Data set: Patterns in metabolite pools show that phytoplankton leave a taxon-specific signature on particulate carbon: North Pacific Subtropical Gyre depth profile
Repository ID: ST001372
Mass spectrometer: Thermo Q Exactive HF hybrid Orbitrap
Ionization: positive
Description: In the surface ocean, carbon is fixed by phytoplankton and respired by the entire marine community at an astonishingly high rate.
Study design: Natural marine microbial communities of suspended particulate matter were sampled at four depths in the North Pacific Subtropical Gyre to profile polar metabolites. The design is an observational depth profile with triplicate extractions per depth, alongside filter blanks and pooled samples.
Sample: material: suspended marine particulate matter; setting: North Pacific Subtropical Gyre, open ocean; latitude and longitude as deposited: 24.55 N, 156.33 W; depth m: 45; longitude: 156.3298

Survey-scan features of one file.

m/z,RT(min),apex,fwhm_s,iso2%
111.045,3.34,9.3e5,1,-
151.035,3.37,1.3e7,1,14
123.041,3.37,9.1e6,1,15
167.013,3.37,5.8e6,1,-
94.046,3.37,5.0e6,1,-
164.067,3.37,2.6e6,1,14
128.020,3.37,2.3e6,1,14
141.051,3.37,2.0e6,1,15
152.036,3.37,1.7e6,1,-
111.021,3.37,1.4e6,1,-
143.997,3.37,1.4e6,1,-
180.073,3.37,1.3e6,1,-
192.062,3.37,1.1e6,1,-
95.045,3.37,8.4e5,1,-
100.025,3.37,8.1e5,1,-
158.962,3.37,8.0e5,167,-
202.997,3.37,6.7e5,2,-
127.039,3.38,1.2e6,1,-
136.062,3.38,1.0e6,6,-
151.035,3.43,2.2e6,6,-
127.039,3.44,8.2e5,1,-
136.062,3.52,9.7e5,2,-
127.039,3.54,1.1e6,2,-
128.119,3.59,8.6e5,164,-
126.103,3.59,2.3e6,170,-
111.092,3.59,1.6e6,172,2
124.087,3.59,1.4e6,177,-
101.072,3.60,2.8e6,197,-
127.039,3.64,1.5e6,1,-
127.039,3.68,2.3e6,1,-
151.035,3.68,2.1e6,12,-
136.062,3.68,1.5e6,2,-
375.163,3.74,7.6e5,3,-
217.107,3.75,7.1e5,2,-
127.039,3.81,1.7e6,1,-
136.062,3.81,1.4e6,2,-
164.067,3.84,1.6e6,2,-
127.039,3.93,3.1e6,1,-
111.045,3.93,1.0e6,1,-
127.039,3.97,1.3e6,1,-
